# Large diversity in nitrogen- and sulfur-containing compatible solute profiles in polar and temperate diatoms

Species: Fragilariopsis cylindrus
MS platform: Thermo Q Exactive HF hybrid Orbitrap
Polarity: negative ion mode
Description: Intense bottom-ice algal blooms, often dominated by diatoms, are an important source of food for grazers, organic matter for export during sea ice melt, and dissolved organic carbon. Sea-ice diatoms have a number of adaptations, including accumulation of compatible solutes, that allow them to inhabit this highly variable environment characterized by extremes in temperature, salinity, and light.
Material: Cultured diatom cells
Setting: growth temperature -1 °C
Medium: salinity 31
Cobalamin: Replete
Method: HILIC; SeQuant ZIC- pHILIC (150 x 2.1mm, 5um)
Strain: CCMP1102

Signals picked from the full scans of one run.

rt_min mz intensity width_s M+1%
12.69 487.171 2.6e5 10 -
12.69 141.001 1.0e5 11 -
12.70 60.984 6.6e5 6 -
12.70 600.304 2.8e5 10 -
12.70 261.073 2.3e5 11 -
12.70 556.277 1.8e5 10 -
12.72 61.115 7.6e5 5 -
12.72 202.119 7.4e5 15 14
12.72 138.066 2.4e5 24 -
12.72 65.997 2.3e5 11 -
12.72 115.039 1.1e5 38 -
12.73 61.001 7.4e5 7 -
12.73 252.102 2.0e5 15 -
12.75 274.152 2.3e5 10 -
12.75 72.992 2.1e5 16 -
12.75 519.134 1.5e5 10 -
12.75 125.899 9.1e4 10 -
12.76 89.023 3.6e5 12 -
12.78 134.046 4.3e5 13 -
12.78 280.109 2.1e5 9 -
12.78 116.933 1.2e5 21 -
12.81 61.027 3.5e5 17 -
12.81 61.005 2.5e5 16 -
12.81 260.162 1.7e5 10 -
12.81 138.019 9.3e4 16 -
12.82 60.869 7.4e5 20 -
12.82 115.075 1.9e5 27 -
12.82 113.023 1.0e5 6 -
12.84 100.985 2.3e5 74 -
12.84 112.985 9.8e4 6 -
12.86 143.107 1.6e5 40 -
12.86 122.967 1.2e5 15 -
12.87 254.112 9.2e4 5 -
12.90 65.013 6.8e5 8 -
12.90 60.967 2.3e5 51 -
12.90 173.083 1.8e5 26 -
12.90 173.046 1.6e5 5 -
12.92 131.035 6.6e5 5 -
12.92 130.040 6.2e5 6 -
12.92 120.056 5.8e5 6 -
12.92 105.045 5.7e5 5 -
12.92 157.051 4.4e5 6 -
12.92 171.067 4.0e5 5 -
12.92 147.067 3.5e5 5 -
12.92 186.078 3.2e5 6 -
12.92 121.040 2.5e5 5 -
12.92 61.010 2.1e5 6 -
12.92 160.051 1.9e5 5 -
12.92 133.040 1.7e5 10 -
12.92 188.104 1.6e5 14 -
12.92 225.089 1.4e5 7 -
12.92 107.037 1.4e5 8 -
12.92 201.078 1.1e5 6 -
12.93 415.146 6.8e5 12 -
12.93 247.150 2.5e5 22 -
12.93 198.078 2.5e5 15 -
12.93 184.062 1.4e5 5 -
12.95 163.062 5.5e5 7 -
12.95 237.125 1.8e5 70 -
12.95 222.915 1.7e5 24 -
12.95 268.128 1.5e5 15 -
12.95 125.035 1.3e5 6 -
12.96 322.045 3.3e5 10 -
12.96 189.051 3.2e5 14 -
12.99 215.074 2.5e5 126 -
12.99 214.080 2.0e5 22 -
12.99 260.063 1.4e5 7 -
12.99 206.163 9.7e4 11 -
13.02 148.051 7.5e5 5 -
13.02 134.035 7.2e5 4 -
13.02 118.040 6.9e5 11 -
13.02 150.066 6.7e5 4 -
13.02 133.051 6.6e5 5 -
13.02 157.051 6.2e5 4 -
13.02 68.013 6.0e5 5 -
13.02 159.067 5.8e5 4 -
13.02 82.040 5.6e5 6 -
13.02 175.062 5.0e5 4 -
13.02 665.216 4.8e5 23 27
13.02 189.078 3.8e5 9 -
13.02 162.067 3.7e5 13 -
13.02 124.051 3.5e5 15 -
13.02 177.078 3.3e5 16 -
13.02 161.046 3.2e5 8 -
13.02 149.046 3.1e5 10 -
13.02 144.056 2.8e5 15 -
13.02 187.062 2.8e5 15 -
13.02 243.049 2.6e5 10 -
13.02 137.035 2.5e5 12 -
13.02 96.008 2.4e5 18 -
13.02 202.073 2.4e5 14 -
13.02 166.062 2.2e5 12 -
13.02 146.035 2.2e5 13 -
13.02 111.019 2.2e5 16 -
13.02 242.053 1.0e5 9 -
13.04 82.029 4.6e5 8 -
13.04 95.024 3.9e5 8 -
13.04 111.055 3.1e5 7 -
13.04 261.060 2.6e5 14 -
13.04 156.942 2.4e5 28 -
